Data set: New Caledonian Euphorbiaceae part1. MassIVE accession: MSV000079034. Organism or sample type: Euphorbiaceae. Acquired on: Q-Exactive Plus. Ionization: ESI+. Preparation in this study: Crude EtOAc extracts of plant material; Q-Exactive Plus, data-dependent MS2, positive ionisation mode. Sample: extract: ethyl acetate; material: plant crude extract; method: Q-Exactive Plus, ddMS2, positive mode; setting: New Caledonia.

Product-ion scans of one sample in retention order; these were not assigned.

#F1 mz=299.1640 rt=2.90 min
281.153: 100
299.164: 29
282.156: 11
197.096: 9
121.065: 7
225.091: 3
239.143: 3
185.096: 2
137.096: 2
171.081: 2
159.080: 2
135.044: 2
213.091: 2
109.065: 2
111.081: 2
169.101: 2
253.878: 2
67.055: 2

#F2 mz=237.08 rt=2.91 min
222.052: 100
176.047: 56
207.028: 47
193.049: 45
204.041: 42
191.034: 39
178.062: 25
213.922: 23
183.912: 15
55.935: 15
209.081: 10
221.045: 9
201.922: 9
181.085: 9
194.055: 9
64.038: 8
223.055: 8
148.052: 8
163.039: 7
203.938: 7
169.932: 6
192.039: 6
166.063: 5
175.039: 5
205.046: 5
177.052: 4
147.044: 3
203.033: 3
185.927: 3
219.933: 3
64.041: 3
208.029: 2

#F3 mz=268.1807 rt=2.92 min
74.097: 100
195.092: 49
268.180: 16
175.123: 13
196.095: 3
75.100: 2
147.092: 1

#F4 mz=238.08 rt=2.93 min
222.052: 100
238.079: 85
176.047: 54
207.029: 49
204.041: 43
193.049: 40
191.034: 37
178.062: 26
223.055: 22
194.054: 12
177.050: 11
205.045: 10
148.052: 9
208.032: 9
209.081: 9
192.038: 8
181.085: 8
163.039: 8
166.062: 7
175.039: 6
179.066: 5
221.045: 4
147.044: 4
203.034: 3
135.044: 3
210.084: 3
224.058: 2

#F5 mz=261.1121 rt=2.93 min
201.091: 100
219.102: 68
189.091: 54
186.067: 17
159.080: 15
141.070: 13
174.068: 12
169.065: 6
190.095: 6
157.064: 5
202.093: 5
173.095: 4
183.208: 4
212.113: 3
225.992: 3
239.862: 3

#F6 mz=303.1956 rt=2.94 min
285.185: 100
199.112: 35
303.195: 20
286.188: 10
114.091: 9
197.096: 9
107.049: 9
133.065: 9
225.127: 7
267.174: 6
169.102: 6
151.039: 6
208.883: 6
187.112: 6
226.894: 4
171.117: 3
257.190: 3
211.112: 3
239.142: 3
183.116: 3
143.085: 3
159.080: 3
161.096: 3
215.107: 3
121.065: 2
173.097: 2
109.102: 2
155.086: 2
200.116: 2
121.101: 2
181.101: 2
107.086: 2
95.086: 2
83.086: 2
171.079: 2
93.070: 2

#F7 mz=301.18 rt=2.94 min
301.179: 100
121.065: 23
163.076: 10
271.169: 5
159.080: 4
197.096: 4
283.171: 4
185.096: 3
135.044: 3
119.086: 3
135.080: 3
109.101: 3
107.086: 3
121.102: 3
137.095: 3
145.102: 3
95.086: 3
211.112: 3
199.113: 3
255.175: 3
173.096: 2
108.089: 2
114.091: 2
171.081: 2
59.986: 2
62.019: 2
64.031: 2
66.932: 2

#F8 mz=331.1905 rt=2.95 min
313.180: 100
171.117: 37
316.090: 27
225.163: 23
295.169: 21
63.985: 20
315.085: 20
213.127: 16
267.175: 14
63.981: 13
211.112: 12
253.159: 12
183.117: 11
197.133: 11
239.180: 10
185.133: 9
271.096: 9
331.191: 9
83.050: 9
223.148: 8
249.163: 5
211.148: 5
199.111: 5
187.112: 5
135.080: 5
195.117: 5
209.133: 5
225.128: 4
314.183: 4
277.158: 4
285.183: 4
285.852: 4
270.084: 4
157.101: 4
234.140: 4
173.132: 3

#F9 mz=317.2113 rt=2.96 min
317.211: 100
299.200: 98
187.112: 50
213.127: 49
161.096: 32
185.132: 32
199.112: 31
183.117: 29
253.195: 28
105.070: 28
281.189: 27
171.117: 25
159.080: 24
147.080: 23
173.096: 22
95.086: 22
169.101: 21
109.101: 20
197.132: 20
119.086: 20
157.101: 20
121.101: 20
211.112: 20
159.117: 20
195.117: 20
185.096: 20
255.174: 19
211.148: 19
107.086: 19
145.101: 18
121.065: 16
237.164: 16
225.128: 15
64.037: 15
143.085: 13
161.133: 13

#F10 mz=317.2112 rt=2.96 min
317.211: 100
299.200: 93
187.112: 56
213.127: 54
161.096: 36
105.070: 36
185.132: 35
300.204: 33
199.112: 32
173.096: 30
169.101: 29
119.086: 29
183.117: 29
157.101: 28
253.195: 28
147.080: 28
121.101: 28
95.086: 27
281.190: 25
211.112: 25
185.096: 24
159.080: 24
171.117: 24
107.086: 22
255.174: 21
197.132: 21
159.117: 21
145.101: 20
109.101: 20
195.117: 18
81.070: 18
237.163: 18
201.127: 17
121.065: 17
161.133: 17
225.128: 16

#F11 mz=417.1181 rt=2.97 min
207.029: 100
179.034: 79
161.060: 23
192.078: 20
167.070: 9
133.065: 9
191.070: 6
208.033: 6
163.039: 5
177.054: 5
180.078: 5
193.085: 5
149.060: 4
151.039: 4
105.070: 4
178.062: 3
131.049: 3
193.049: 3
132.057: 3
209.044: 3
179.069: 3
160.052: 3
263.055: 2
399.106: 2
180.037: 2
192.042: 2
107.049: 2
205.049: 2
181.086: 2
190.026: 2
165.054: 2
121.065: 2
367.082: 1
162.063: 1

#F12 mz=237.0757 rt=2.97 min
237.076: 100
213.923: 37
222.052: 27
183.912: 24
55.935: 22
201.923: 18
176.046: 16
181.049: 15
169.933: 14
193.050: 14
207.029: 13
204.041: 11
203.938: 9
191.034: 8
178.062: 6
231.933: 3
185.928: 3
219.934: 3
163.039: 2
184.912: 2
148.052: 2
214.923: 2
181.085: 2
221.045: 2
105.917: 2
81.070: 2
209.081: 1
135.927: 1
223.056: 1
114.993: 1

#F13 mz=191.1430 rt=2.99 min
191.143: 100
109.101: 94
135.080: 89
173.132: 55
131.086: 42
107.086: 24
105.963: 24
109.065: 23
133.101: 23
145.101: 20
121.101: 19
150.951: 19
105.069: 16
149.095: 11
149.132: 11
61.011: 8
85.065: 8
173.060: 8
93.071: 7
95.086: 6
123.080: 6
163.027: 6
186.936: 6
71.050: 6
83.086: 5
67.055: 5
168.961: 5
96.112: 4

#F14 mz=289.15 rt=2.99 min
195.091: 100
196.095: 21
289.152: 19
94.065: 10
92.050: 3
271.169: 1

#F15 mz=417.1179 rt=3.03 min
207.029: 100
179.034: 66
161.060: 23
192.077: 19
167.070: 10
133.065: 5
114.091: 5
191.070: 4
105.070: 4
208.033: 4
180.078: 4
180.037: 3
163.038: 3
151.039: 3
178.062: 3
182.093: 3
179.070: 3
209.046: 3
145.996: 3
193.048: 2
177.054: 2

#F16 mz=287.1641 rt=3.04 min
195.091: 100
201.091: 25
287.164: 25
94.065: 10
241.157: 7
196.093: 7
157.100: 6
223.146: 6
269.152: 5
185.095: 5
173.095: 5
199.111: 3
202.093: 3
131.085: 3
197.132: 2
270.153: 2
155.084: 2
227.107: 1
192.998: 1
143.085: 1
95.934: 1
137.143: 1
198.134: 1
114.099: 1
150.131: 1

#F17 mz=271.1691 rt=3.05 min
173.096: 100
147.080: 59
201.091: 34
97.065: 30
159.080: 21
187.075: 14
69.070: 13
228.114: 11
211.111: 10
253.158: 10
95.086: 9
229.122: 8
271.169: 7
185.096: 7
187.111: 7
111.080: 5
215.106: 5
227.143: 5
145.101: 5
213.126: 4
225.127: 3
238.136: 3
161.096: 2
253.122: 2
83.086: 2
197.095: 2
145.064: 2
158.072: 2
163.075: 2
174.100: 2
175.074: 2
99.081: 2
148.083: 2
81.070: 2
224.119: 2
114.091: 1

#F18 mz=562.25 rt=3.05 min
173.096: 100
123.044: 65
271.169: 59
147.080: 53
201.091: 53
185.096: 44
253.158: 43
159.080: 25
139.039: 21
207.065: 20
229.122: 19
211.111: 17
165.055: 17
121.065: 16
161.059: 16
97.065: 15
213.128: 15
174.100: 15
187.112: 15
147.044: 14
254.162: 13
272.173: 12
114.091: 12
148.084: 11
161.096: 11
215.107: 10
99.081: 10
202.094: 9
186.100: 9
227.143: 8
109.101: 8
228.115: 8
225.127: 5
95.086: 5
199.111: 4
179.070: 4

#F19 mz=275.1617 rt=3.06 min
275.161: 100
226.894: 17
119.085: 11
133.101: 9
147.117: 8
81.070: 8
135.081: 7
208.884: 7
95.086: 7
151.039: 7
105.070: 7
149.061: 6
131.085: 5
67.055: 5

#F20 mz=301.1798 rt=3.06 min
301.179: 100
161.096: 30
283.169: 25
121.065: 5
269.080: 3
135.080: 2
199.111: 2
185.096: 2
118.159: 2
105.070: 2
149.096: 2
271.169: 2
177.054: 1
173.095: 1
171.079: 1
255.175: 1
158.983: 1
211.206: 1
241.123: 1
207.978: 1
74.977: 1
95.086: 1
218.871: 1
166.839: 1
241.157: 1
157.101: 1

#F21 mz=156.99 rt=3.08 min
115.964: 100
125.002: 72
106.992: 54
74.938: 30
97.008: 24
133.974: 21
126.955: 14
78.997: 11
53.940: 10
92.948: 10
110.072: 8
133.950: 7
113.964: 7
64.082: 5
144.965: 5
72.938: 5
114.966: 4
116.972: 3
151.960: 3
70.942: 3
105.955: 3
73.938: 3
142.077: 3
64.078: 3
88.952: 2
90.948: 2
132.958: 1
87.945: 1
86.973: 1
123.965: 1
61.011: 1

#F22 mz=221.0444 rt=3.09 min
221.044: 100
163.039: 23
206.021: 7
177.054: 5
174.984: 4
135.044: 4
193.049: 4
206.057: 3
107.049: 2
192.041: 2
161.132: 1
165.054: 1
105.070: 1
164.042: 1
93.070: 1
95.086: 1
147.117: 1
133.101: 1
134.956: 1
81.070: 1
107.086: 1
191.082: 1
147.080: 1
150.951: 1

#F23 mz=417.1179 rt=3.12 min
207.028: 100
179.033: 88
167.070: 32
161.059: 24
191.071: 19
177.054: 15
193.085: 15
133.065: 14
192.077: 14
114.091: 14
163.038: 8
181.049: 8
209.044: 7
131.049: 6
178.062: 5
202.013: 3
111.118: 3
95.048: 3
65.914: 3
110.933: 3

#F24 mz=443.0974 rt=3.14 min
387.107: 100
383.075: 59
443.096: 50
327.086: 36
355.081: 28
400.078: 24
415.099: 13
384.080: 12
388.109: 11
428.074: 9
218.057: 9
372.083: 8
359.112: 7
328.091: 7
299.092: 6
114.092: 6
340.056: 6
354.073: 4
382.067: 3
294.052: 3
369.058: 3
399.070: 3
356.086: 3
411.069: 3
285.076: 3
327.050: 3
410.062: 2
365.067: 2
267.066: 2
357.060: 2
239.070: 2
368.053: 2
311.054: 2
217.051: 2
360.684: 2
416.103: 2

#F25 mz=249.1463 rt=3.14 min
249.146: 100
226.954: 25
203.937: 20
208.943: 9
161.060: 9
161.096: 8
119.086: 8
185.926: 6
77.065: 5

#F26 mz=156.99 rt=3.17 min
115.964: 100
125.002: 53
106.992: 43
74.938: 30
133.975: 19
97.008: 18
92.948: 12
126.955: 10
53.940: 8
78.997: 7
110.071: 6
133.950: 6
72.938: 6
113.964: 5
114.965: 3
144.965: 3
73.938: 2
151.960: 2
90.948: 2
88.953: 2
116.972: 2
105.955: 2
86.973: 2
70.942: 2
131.974: 2

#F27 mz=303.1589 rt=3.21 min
303.159: 100
151.039: 55
145.065: 17
109.101: 11
151.112: 11
137.096: 10
201.091: 9
217.085: 7
179.106: 7
284.173: 7
97.065: 5
177.091: 4
191.070: 4
215.106: 3
229.122: 3
285.148: 3
152.042: 2
226.894: 2
83.049: 2
243.101: 2
133.101: 2
208.882: 2
137.060: 1
257.153: 1
114.091: 1
99.081: 1
151.075: 1
203.071: 1
225.128: 1
243.137: 1
95.086: 1
81.070: 1
161.096: 1
275.128: 1
245.116: 1
123.117: 1

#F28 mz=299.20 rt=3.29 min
299.200: 100
213.127: 24
269.153: 24
185.096: 19
185.132: 19
281.189: 18
253.195: 17
199.111: 10
211.112: 10
95.086: 10
183.116: 9
239.142: 9
158.072: 9
159.116: 8
161.096: 8
145.101: 8
119.086: 8
159.079: 8
211.148: 7
155.085: 7
157.101: 7
105.070: 7
169.101: 7
187.111: 6
147.081: 6
171.117: 6
239.180: 6
81.070: 6
69.070: 6
266.162: 6
197.096: 6
109.101: 5
107.086: 5
197.133: 5
281.155: 5
62.019: 5

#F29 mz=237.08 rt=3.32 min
207.028: 100
176.047: 85
222.052: 65
191.034: 64
204.041: 63
221.044: 24
193.049: 15
178.062: 14
213.922: 14
183.912: 11
55.935: 11
177.050: 7
201.923: 6
208.032: 6
148.052: 5
209.081: 4
205.045: 4
169.933: 4
181.085: 4
192.038: 4
223.055: 4
163.038: 3
203.938: 3
194.055: 3
193.086: 2
147.044: 2
205.014: 2

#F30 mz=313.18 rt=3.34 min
243.101: 100
225.127: 93
253.122: 88
243.138: 73
215.106: 65
213.127: 51
225.092: 47
211.111: 39
201.090: 38
197.096: 34
298.120: 31
135.081: 29
187.111: 28
242.093: 26
271.133: 24
313.180: 23
123.080: 23
229.121: 20
173.096: 20
210.103: 19
238.098: 19
135.044: 18
159.080: 16
83.050: 16
114.091: 12
199.076: 12
256.109: 12
239.143: 10
223.112: 10
199.112: 10
121.065: 9
228.114: 9
215.143: 9
198.103: 9
254.125: 9
151.076: 9
